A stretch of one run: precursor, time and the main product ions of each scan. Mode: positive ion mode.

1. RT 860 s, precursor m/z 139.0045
[139.0018,35];
[134.9952,14];
[127.0084,18];
[125.9637,17];
[121.9967,14];
[116.9937,21];
[113.0120,14];
[102.9490,14];
[98.9765,100];
[79.0241,18]

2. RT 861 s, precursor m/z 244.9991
[221.9810,100];
[204.9796,86];
[203.9758,47];
[202.9913,24];
[193.9886,32];
[176.9935,35];
[175.9731,32];
[158.9748,47];
[157.9660,24];
[156.9770,26]

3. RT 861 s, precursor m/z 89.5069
[87.0042,100];
[86.0223,6];
[86.0066,22]

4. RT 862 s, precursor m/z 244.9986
[222.9940,18];
[221.9820,100];
[204.9767,36];
[203.9713,32];
[193.9886,25];
[176.9844,26];
[158.9917,18];
[158.9729,23];
[150.9584,13];
[132.9600,32]

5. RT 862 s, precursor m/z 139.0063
[139.0072,53];
[134.9947,9];
[130.9607,11];
[128.9521,14];
[126.9694,49];
[125.9623,11];
[120.0478,9];
[115.9622,16];
[98.9760,100];
[95.9753,9]

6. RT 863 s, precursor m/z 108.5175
[98.0121,26];
[97.0175,24];
[96.0074,71];
[95.0295,37];
[87.0017,100];
[86.0064,35];
[77.9982,32]

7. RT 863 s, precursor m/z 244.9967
[222.9895,39];
[221.9824,100];
[204.9805,28];
[203.9685,36];
[193.9880,29];
[176.9875,53];
[175.9757,44];
[158.9734,37];
[156.9809,36];
[149.9644,25]

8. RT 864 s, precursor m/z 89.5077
[88.0061,6];
[87.0042,100];
[82.0005,7];
[79.0206,5];
[77.9996,6]

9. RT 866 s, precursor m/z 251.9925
[245.9520,44];
[245.1136,16];
[227.9376,100];
[212.9905,21];
[209.9305,21];
[204.9338,24];
[203.9368,38];
[189.9732,21];
[167.9143,35];
[163.0166,24]

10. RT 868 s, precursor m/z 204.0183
[176.9866,100];
[163.9737,26];
[163.0767,20];
[163.0191,43];
[162.0070,27];
[158.9763,62];
[142.9525,20];
[132.9557,34];
[121.9665,43];
[121.0049,20]

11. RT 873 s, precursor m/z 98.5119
[96.0109,54];
[90.9468,10];
[88.0049,5];
[87.0041,100];
[86.0024,14];
[78.0045,15]

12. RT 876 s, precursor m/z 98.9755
[98.9759,100];
[96.0094,12];
[87.0047,28]

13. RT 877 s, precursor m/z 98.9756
[98.9757,100];
[97.0111,7];
[90.9484,5];
[87.0035,17]

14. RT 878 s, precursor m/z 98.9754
[98.9751,100];
[97.0078,7];
[96.0061,5];
[89.0089,7];
[87.0051,31];
[86.0118,6]

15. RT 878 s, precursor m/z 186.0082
[181.0300,31];
[181.0073,21];
[163.0182,61];
[161.9712,29];
[158.0112,34];
[146.0209,25];
[140.0083,38];
[127.9700,29];
[116.9806,24];
[98.9756,100]

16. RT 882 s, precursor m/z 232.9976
[209.9866,69];
[191.9677,100];
[190.9935,17];
[181.0280,15];
[173.9612,40];
[168.9246,13];
[157.9920,13];
[150.9708,13];
[144.9562,17];
[132.9583,53]

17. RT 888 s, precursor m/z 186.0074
[181.0239,19];
[164.0293,31];
[163.0180,100];
[162.9943,18];
[158.0138,18];
[145.0077,36];
[143.9603,18];
[140.0031,21];
[116.9844,23];
[98.9765,45]

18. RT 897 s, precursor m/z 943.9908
[943.9883,100];
[787.6932,15];
[754.1143,14];
[694.0039,11];
[683.8375,11];
[676.6613,11];
[669.6837,11];
[549.7585,12];
[478.6677,14];
[462.2013,14]

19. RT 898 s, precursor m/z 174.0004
[155.9746,48];
[150.9690,79];
[148.9742,20];
[142.9556,42];
[132.9582,100];
[129.9926,21];
[116.9718,20];
[111.9850,36];
[100.9432,21];
[90.9474,54]

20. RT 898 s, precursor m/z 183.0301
[163.0170,22];
[159.9673,24];
[141.9595,51];
[140.9665,17];
[131.9763,24];
[116.9860,51];
[113.9620,25];
[98.9753,100];
[97.9691,64];
[80.9464,20]

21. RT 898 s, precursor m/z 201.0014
[177.0061,12];
[159.9440,8];
[158.9979,11];
[158.9778,8];
[158.0142,9];
[157.9750,15];
[140.0029,15];
[134.9958,12];
[116.9869,35];
[98.9765,100]

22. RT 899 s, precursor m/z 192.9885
[173.9918,16];
[173.9637,20];
[171.9904,18];
[164.9866,16];
[153.9781,19];
[150.9687,100];
[149.9429,13];
[147.0830,12];
[142.9503,15];
[132.9582,82]

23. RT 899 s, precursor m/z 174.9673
[155.9756,52];
[150.9694,51];
[142.9550,16];
[132.9583,100];
[129.9944,13];
[116.9865,13];
[116.9691,14];
[111.9848,36];
[98.9759,32];
[90.9482,20]

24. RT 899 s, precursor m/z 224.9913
[205.9458,12];
[163.0177,32];
[158.9769,35];
[158.0118,13];
[140.0028,25];
[134.9933,23];
[131.9729,14];
[119.0296,16];
[98.9759,100];
[84.9598,16]

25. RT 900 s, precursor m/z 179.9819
[178.1236,27];
[177.9818,27];
[139.9735,14];
[116.9854,27];
[116.9241,14];
[102.9575,13];
[98.9764,100];
[97.9676,21];
[91.0572,14];
[84.9365,14]

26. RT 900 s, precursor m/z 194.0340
[191.9697,29];
[173.9839,91];
[171.9864,27];
[155.9745,100];
[153.9766,24];
[150.9680,65];
[142.9524,32];
[132.9576,71];
[128.9848,18];
[90.9485,28]

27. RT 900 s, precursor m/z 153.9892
[150.9695,96];
[148.9736,11];
[142.9534,38];
[132.9577,100];
[130.9667,14];
[129.9950,10];
[111.9847,16];
[108.9609,9];
[100.9431,15];
[90.9462,33]

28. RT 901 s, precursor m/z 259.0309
[191.9968,20];
[177.0069,59];
[173.9843,83];
[158.9952,42];
[158.0111,23];
[155.9763,35];
[140.0032,26];
[132.9613,36];
[116.9844,31];
[98.9757,100]

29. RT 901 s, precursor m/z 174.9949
[155.9770,65];
[150.9705,73];
[142.9548,23];
[132.9603,100];
[129.9964,13];
[116.9729,18];
[111.9852,12];
[100.9469,15];
[98.9777,20];
[90.9497,25]

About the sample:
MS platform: maXis
This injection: run type: blank
Dataset: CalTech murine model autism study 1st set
